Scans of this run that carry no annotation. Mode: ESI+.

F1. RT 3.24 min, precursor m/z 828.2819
106.072 50
118.069 12
160.046 12
164.051 13
174.058 19
185.086 12
192.047 37
194.059 12
283.064 12
324.121 13
350.117 100
351.121 22
352.110 19
369.989 13
394.076 12
408.830 13
469.096 14
680.048 12

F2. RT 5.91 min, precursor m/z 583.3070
93.077 11
125.099 11
157.095 11
171.111 14
173.083 16
209.059 10
211.095 14
213.116 20
339.163 11
395.206 25
397.219 12
403.227 11
419.095 11
423.194 14
444.051 15
492.911 11
581.343 11
583.305 100

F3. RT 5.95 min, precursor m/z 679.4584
151.121 14
227.136 16
246.141 13
273.047 12
289.180 15
296.103 12
301.087 14
338.915 12
398.828 15
401.225 12
442.247 13
447.063 12
521.210 13
529.119 14
637.076 12
645.346 13
677.338 22
679.455 100

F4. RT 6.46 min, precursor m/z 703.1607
149.068 16
230.873 12
267.056 9
317.137 12
337.899 10
350.228 10
371.213 9
389.045 55
390.046 9
391.050 24
391.191 10
407.057 100
407.795 9
408.058 26
409.054 25
410.049 15
473.151 10
619.210 9

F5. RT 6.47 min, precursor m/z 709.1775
142.078 8
167.079 9
167.113 9
249.169 8
267.099 9
277.205 9
327.076 10
327.321 9
331.133 8
337.103 100
338.108 45
392.044 11
393.218 13
409.046 17
411.047 21
417.083 8
458.735 8
684.248 8

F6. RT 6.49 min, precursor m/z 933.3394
104.115 14
268.853 12
324.149 11
337.105 16
365.224 12
473.123 10
482.262 10
552.667 11
615.782 11
617.253 11
619.057 12
619.221 100
620.228 27
621.222 25
621.302 12
622.234 16
669.397 12
714.250 10

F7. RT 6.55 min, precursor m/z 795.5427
112.901 10
117.097 11
154.102 10
175.139 12
201.137 10
203.143 10
262.216 13
339.128 13
357.138 16
399.249 10
415.221 13
465.246 11
505.314 10
524.187 12
597.293 11
749.923 11
750.914 11
795.540 100

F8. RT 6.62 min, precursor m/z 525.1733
81.043 14
133.105 14
145.100 13
155.145 14
160.126 14
189.052 13
189.126 13
213.101 14
219.174 15
265.134 13
285.114 13
293.186 17
313.041 14
336.173 13
345.220 17
390.941 13
459.949 15
525.172 100

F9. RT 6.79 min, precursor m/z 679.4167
80.870 16
145.105 14
165.043 15
167.115 16
184.076 26
213.119 15
227.127 20
251.169 16
278.215 15
331.133 14
368.258 14
381.175 14
391.203 15
391.250 14
475.298 17
490.248 16
556.276 16
679.411 100

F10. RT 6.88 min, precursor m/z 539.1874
93.085 14
133.068 10
145.107 9
153.018 10
161.101 8
264.157 14
269.208 9
271.873 11
294.897 10
303.181 8
321.208 9
365.224 10
371.159 11
396.061 10
495.248 9
498.988 10
537.390 29
539.187 100

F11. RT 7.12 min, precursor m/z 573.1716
109.088 8
135.124 6
150.131 5
155.115 5
170.125 5
177.126 6
200.117 6
228.148 7
245.042 5
311.148 6
365.666 8
381.099 14
381.221 5
435.983 6
451.134 6
491.813 6
539.388 6
573.171 100

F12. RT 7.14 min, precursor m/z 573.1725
71.886 9
85.110 8
96.104 9
121.072 7
146.091 7
170.086 7
219.127 9
233.084 22
255.065 9
292.175 8
295.084 7
305.228 9
309.212 8
363.161 7
365.136 8
381.085 8
451.126 7
573.171 100

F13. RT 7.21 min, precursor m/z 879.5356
152.068 6
206.860 5
223.138 5
254.142 5
289.153 5
338.743 5
357.302 5
363.210 5
365.019 7
365.135 100
365.187 6
366.140 24
367.147 9
381.311 6
423.088 5
436.987 5
485.143 6
537.395 30

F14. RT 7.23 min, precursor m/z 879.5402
140.080 6
144.080 6
196.108 5
211.110 5
305.723 6
310.233 6
320.221 6
324.944 6
365.136 100
366.137 34
366.184 5
367.144 9
371.163 10
444.264 5
499.059 6
537.393 25
539.385 5
549.298 5

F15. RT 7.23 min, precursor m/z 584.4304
113.137 12
134.095 15
142.078 12
147.085 12
178.116 14
182.104 11
227.145 15
238.044 14
242.285 100
243.284 18
253.125 14
256.037 12
283.171 12
349.221 12
365.132 29
462.125 14
463.982 12
541.332 12

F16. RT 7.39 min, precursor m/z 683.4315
105.079 13
134.116 17
151.079 18
157.095 15
205.128 13
218.986 17
257.151 16
289.142 15
304.199 18
306.854 16
339.135 15
375.215 16
397.229 13
399.253 14
456.235 14
611.759 13
641.786 13
683.434 100

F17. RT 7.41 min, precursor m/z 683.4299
125.999 11
134.102 8
175.162 9
185.083 8
224.139 11
235.127 9
255.093 10
272.154 9
291.229 9
301.135 8
365.175 10
475.293 8
482.296 9
500.156 12
538.321 11
680.435 14
681.397 10
683.430 100

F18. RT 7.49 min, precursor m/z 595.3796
119.095 12
121.069 11
155.068 14
155.115 12
164.931 15
185.102 12
244.877 15
265.153 15
291.229 12
297.134 11
301.142 13
314.220 12
315.218 12
317.207 24
319.219 31
321.240 12
428.939 11
595.380 100

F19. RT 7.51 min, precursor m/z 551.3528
100.093 10
125.057 12
164.930 11
189.123 11
199.103 11
249.175 11
250.875 12
267.124 11
271.158 11
277.216 12
277.244 14
279.227 16
289.250 12
301.145 11
357.144 11
415.257 10
439.284 11
551.353 100

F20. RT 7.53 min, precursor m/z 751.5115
87.053 9
99.127 9
192.007 11
199.131 10
222.150 9
233.075 10
302.921 9
352.859 9
372.155 9
401.141 9
451.107 9
453.220 9
537.377 14
652.307 10
665.236 10
747.366 9
748.456 11
751.515 100

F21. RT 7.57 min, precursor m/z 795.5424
109.038 10
133.089 9
221.138 11
242.943 11
295.242 11
316.285 10
317.998 12
334.895 9
335.106 11
405.185 10
463.263 10
507.184 10
537.501 12
538.402 12
544.195 9
700.410 9
729.375 9
795.542 100

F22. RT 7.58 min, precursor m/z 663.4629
144.001 7
164.936 8
209.113 8
210.132 7
212.991 7
233.117 8
237.141 7
277.222 8
298.805 8
309.205 7
321.207 9
331.133 8
336.279 9
409.240 7
418.859 8
441.341 8
625.290 7
663.463 100

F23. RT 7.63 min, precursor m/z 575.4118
117.074 10
118.091 11
183.130 8
261.158 9
309.209 9
315.155 9
318.083 11
345.250 11
357.137 9
423.010 9
423.313 8
434.970 10
515.147 9
547.329 10
563.156 9
573.345 12
573.395 10
575.410 100

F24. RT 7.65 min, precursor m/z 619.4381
82.955 11
184.219 6
210.034 6
243.120 5
272.900 5
285.192 5
290.039 5
307.167 5
320.263 6
321.200 5
321.245 10
327.235 5
345.247 5
349.136 5
357.229 7
415.238 5
598.435 5
619.440 100

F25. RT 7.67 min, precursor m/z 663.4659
133.089 12
145.103 5
147.119 5
210.149 5
227.126 5
284.182 5
319.219 5
323.255 6
344.217 5
345.240 7
363.249 6
384.260 5
405.241 5
431.826 5
461.477 5
525.085 5
661.362 5
663.464 100

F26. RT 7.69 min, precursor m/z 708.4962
101.072 14
149.105 13
193.103 11
198.860 11
205.109 12
238.186 11
259.090 14
307.188 13
313.302 11
318.860 13
321.237 17
331.181 11
340.158 11
385.246 13
409.222 18
568.372 13
705.484 12
708.494 100

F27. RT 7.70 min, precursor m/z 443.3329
102.065 9
133.091 10
147.126 11
166.071 9
195.144 10
235.131 9
258.074 9
258.150 12
297.236 9
341.008 10
349.719 9
385.177 18
387.180 9
391.683 11
398.828 9
405.285 9
441.312 14
443.335 100

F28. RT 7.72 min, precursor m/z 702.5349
85.108 44
89.067 29
117.097 44
133.092 80
143.087 27
161.120 34
175.105 37
177.118 100
221.137 29
221.155 35
265.168 51
315.294 65
345.232 33
353.214 31
503.309 39
561.332 31
685.510 41
702.527 40

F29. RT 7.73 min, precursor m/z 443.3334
136.114 9
140.071 9
142.080 9
142.951 8
161.134 8
163.116 8
171.010 7
236.914 9
285.174 10
317.127 9
357.230 8
367.191 8
371.692 7
383.185 9
385.187 11
402.357 7
441.240 9
443.332 100

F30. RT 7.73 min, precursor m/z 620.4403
141.096 7
209.125 7
235.207 8
311.229 6
317.208 8
319.227 6
321.238 26
322.236 9
323.264 14
323.348 6
324.260 6
343.118 6
363.295 6
384.185 6
455.008 6
501.140 7
595.831 7
620.443 100

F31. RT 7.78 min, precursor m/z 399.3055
122.123 11
123.047 12
145.107 10
147.121 12
158.018 10
179.927 11
214.060 12
217.940 10
299.251 9
303.180 13
309.261 10
313.202 11
314.171 10
333.245 11
354.257 12
358.242 12
372.252 13
399.306 100

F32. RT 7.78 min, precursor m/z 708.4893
162.145 19
248.968 21
257.180 19
259.240 18
315.190 21
321.239 18
322.230 21
328.231 18
335.193 19
353.195 18
401.237 18
423.210 23
431.239 18
435.264 18
597.467 19
660.640 18
696.029 20
708.495 100

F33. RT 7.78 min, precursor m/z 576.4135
143.024 10
163.082 8
185.007 9
240.273 8
259.125 8
265.176 9
275.160 9
279.224 8
281.964 7
291.236 7
298.231 9
321.241 13
335.135 8
486.790 7
567.973 10
574.039 7
574.663 8
576.416 100

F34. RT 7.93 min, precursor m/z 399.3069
109.108 5
121.108 7
126.131 8
162.036 6
186.131 4
199.106 8
215.187 5
227.129 5
256.148 5
261.161 5
273.034 6
283.780 6
291.266 5
296.289 5
329.038 5
335.299 5
357.238 5
399.306 100

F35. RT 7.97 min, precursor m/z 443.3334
85.035 4
137.137 4
159.026 3
165.099 4
183.155 3
190.117 3
221.171 3
259.031 4
277.046 3
315.101 3
333.104 6
334.197 3
339.736 3
343.229 3
349.321 3
385.273 3
390.224 3
443.333 100

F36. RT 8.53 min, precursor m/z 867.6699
163.009 11
184.067 10
204.917 10
207.137 9
221.005 9
353.262 11
361.186 10
393.301 9
418.866 10
428.279 11
439.746 10
467.310 10
537.392 100
538.113 10
538.393 46
538.471 14
538.505 9
539.391 22

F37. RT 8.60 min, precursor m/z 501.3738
141.096 8
199.064 7
200.863 7
205.122 7
219.062 6
238.108 9
253.135 8
261.109 7
279.184 7
281.097 9
302.979 6
309.212 7
359.126 8
374.214 6
413.036 10
441.261 6
499.334 6
501.374 100

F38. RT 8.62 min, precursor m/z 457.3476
125.099 8
172.090 9
173.106 10
185.086 10
215.140 8
233.092 8
237.195 10
283.264 7
300.235 8
313.068 8
313.146 10
315.193 10
338.019 11
353.430 8
357.256 8
413.065 8
420.291 12
457.347 100

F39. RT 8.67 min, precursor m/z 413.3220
95.095 12
105.040 6
114.882 6
121.045 6
142.016 5
170.914 6
207.132 6
235.106 5
307.014 6
321.325 6
324.329 7
338.915 6
343.656 5
376.297 6
387.328 6
399.737 7
411.265 6
413.323 100

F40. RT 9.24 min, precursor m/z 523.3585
98.929 18
126.109 17
166.137 17
270.311 16
274.168 17
280.158 13
293.127 15
335.320 15
352.273 17
381.323 17
382.301 14
402.257 21
425.175 14
435.173 13
451.284 13
465.288 14
521.351 18
523.353 100

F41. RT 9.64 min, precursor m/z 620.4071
89.071 20
115.080 17
133.091 26
144.080 20
166.095 30
169.195 15
179.107 15
181.159 21
188.102 31
210.114 15
280.990 19
346.237 15
421.233 24
424.319 18
456.948 15
598.347 16
618.414 16
620.406 100

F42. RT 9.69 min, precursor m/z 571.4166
169.107 13
171.067 15
184.890 22
203.081 16
210.112 14
226.132 12
227.057 14
237.977 12
267.157 12
312.201 15
346.789 13
364.797 17
393.096 13
401.142 14
525.280 12
568.556 13
569.432 13
571.416 100

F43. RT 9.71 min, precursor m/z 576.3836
99.087 14
111.081 17
124.095 14
125.095 13
131.174 13
133.089 13
165.168 14
166.097 18
179.070 14
278.205 13
355.317 14
479.233 13
495.274 14
537.026 13
573.409 19
574.285 13
574.439 25
576.383 100

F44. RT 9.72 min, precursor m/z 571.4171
89.064 14
110.076 14
117.095 14
164.122 15
165.135 17
195.102 14
209.087 15
262.976 14
267.118 14
289.170 14
317.169 14
321.011 14
325.270 14
351.200 13
553.625 20
559.393 15
569.302 13
571.414 100

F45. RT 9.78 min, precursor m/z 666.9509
87.052 100
144.120 26
186.123 24
200.127 60
203.131 52
229.143 55
258.167 30
261.169 41
267.141 24
275.127 25
291.157 30
316.212 31
333.169 26
374.252 24
495.255 34
505.336 25
608.469 25
663.451 29

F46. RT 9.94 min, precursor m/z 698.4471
87.053 53
117.097 26
139.075 17
166.076 17
185.096 20
200.127 37
200.979 17
203.135 26
233.171 27
237.162 18
253.144 21
261.178 19
275.130 19
316.705 18
319.240 18
460.152 17
696.390 18
698.455 100

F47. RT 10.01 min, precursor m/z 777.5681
114.135 13
117.097 21
175.139 21
177.110 12
185.118 15
218.853 12
242.846 13
255.071 14
291.207 12
293.220 14
385.070 11
391.325 11
441.295 13
453.344 12
489.263 12
736.953 11
756.120 11
777.568 100

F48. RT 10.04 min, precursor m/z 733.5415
48.015 7
111.050 8
115.082 7
178.121 7
184.076 8
186.123 7
249.119 7
352.247 8
362.335 8
368.987 7
378.247 10
389.769 7
390.024 8
487.334 7
565.394 7
609.401 10
612.388 7
733.543 100

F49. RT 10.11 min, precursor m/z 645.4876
90.072 8
135.089 5
157.124 6
165.127 5
179.112 6
184.893 7
195.121 8
208.111 6
218.927 8
233.913 6
243.203 7
309.820 7
469.164 6
553.466 5
557.876 6
585.396 6
643.262 7
645.488 100

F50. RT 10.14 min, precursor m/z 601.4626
90.068 7
131.040 7
133.091 5
139.115 5
148.089 6
155.182 5
175.139 5
184.894 7
191.102 5
221.138 6
226.096 7
253.119 5
335.175 5
341.221 6
353.173 5
457.279 6
599.472 6
601.463 100

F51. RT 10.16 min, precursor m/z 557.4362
113.099 5
137.134 6
196.866 5
204.139 5
209.107 6
210.123 7
227.203 6
235.130 5
281.207 6
293.959 5
317.166 5
371.159 6
380.919 5
425.085 5
426.792 5
470.362 5
476.929 6
557.436 100

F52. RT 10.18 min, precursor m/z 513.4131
147.126 10
181.041 10
189.159 9
190.896 10
205.123 10
210.146 9
254.246 8
275.236 8
343.844 10
345.010 10
345.187 13
349.154 8
349.273 8
352.826 10
395.212 8
424.807 9
497.303 11
513.410 100

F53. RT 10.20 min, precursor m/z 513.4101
109.114 6
146.918 5
171.067 5
201.924 6
227.182 6
264.112 5
267.268 5
281.001 5
283.259 5
289.139 5
290.798 5
318.789 9
379.791 6
419.379 6
442.205 6
480.417 5
511.416 5
513.412 100

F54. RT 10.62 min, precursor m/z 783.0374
87.052 79
101.104 29
117.096 51
175.135 32
200.130 50
201.125 28
203.131 39
215.167 25
229.150 100
235.161 25
258.164 68
261.166 35
341.201 34
350.266 25
366.297 33
402.728 25
675.443 27
783.041 43

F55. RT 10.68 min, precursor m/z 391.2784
88.065 46
125.064 50
134.100 94
148.113 48
149.025 44
151.079 51
184.980 58
193.086 54
195.122 60
210.887 44
261.219 51
289.220 48
295.197 56
305.167 52
322.815 46
323.258 100
337.274 94
389.311 49

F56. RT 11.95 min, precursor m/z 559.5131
60.011 32
87.051 29
150.933 30
167.074 42
217.074 37
221.004 32
296.095 28
337.160 34
361.216 28
371.166 31
430.974 35
457.270 34
469.309 28
513.482 31
515.310 28
516.328 28
557.488 29
559.512 100

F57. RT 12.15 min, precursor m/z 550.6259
80.957 13
87.052 18
115.977 15
144.123 13
149.022 15
158.979 17
229.155 12
270.311 13
274.880 16
275.051 13
284.819 15
291.076 13
321.175 15
321.260 14
357.088 13
491.230 16
533.164 13
550.624 100

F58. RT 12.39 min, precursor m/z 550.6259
135.008 11
153.067 9
172.947 11
210.991 11
213.011 15
216.923 10
241.065 13
243.128 9
282.276 11
329.164 9
333.005 10
374.741 11
397.285 11
415.209 10
437.199 11
465.181 11
507.429 13
550.624 100

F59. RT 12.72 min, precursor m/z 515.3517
90.983 17
107.974 34
131.081 18
148.988 43
161.015 16
177.115 19
185.898 18
216.932 17
256.265 25
257.269 31
271.123 16
283.263 24
321.207 19
323.130 20
389.193 19
434.971 16
513.407 23
515.353 100

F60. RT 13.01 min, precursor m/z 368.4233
96.928 9
97.109 9
106.090 9
124.090 12
133.096 10
135.010 13
137.143 10
162.996 9
176.074 13
184.173 9
189.118 10
198.131 9
308.115 10
309.128 10
324.323 37
324.351 12
325.331 10
368.421 100

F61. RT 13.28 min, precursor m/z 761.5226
124.041 45
125.049 9
166.133 11
184.076 41
216.920 11
224.021 9
242.286 24
244.018 10
247.117 100
248.122 12
256.779 10
296.869 10
379.237 9
438.289 12
537.391 36
537.496 10
538.399 12
539.392 10

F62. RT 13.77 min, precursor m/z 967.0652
171.163 12
211.095 10
230.884 10
245.026 10
303.097 9
450.470 9
473.026 12
590.728 16
702.652 10
745.601 17
785.645 11
806.316 9
806.757 10
921.034 14
922.008 100
923.012 33
924.033 12
941.324 10

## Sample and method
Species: Mus musculus
MS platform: maXis
Study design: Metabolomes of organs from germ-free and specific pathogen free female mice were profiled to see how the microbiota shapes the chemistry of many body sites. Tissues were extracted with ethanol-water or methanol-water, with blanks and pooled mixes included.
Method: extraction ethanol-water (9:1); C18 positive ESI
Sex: female
Extract: ethanol-water (9:1)
Health: healthy
Genotype: germ free
Project: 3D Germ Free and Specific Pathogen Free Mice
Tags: mouse
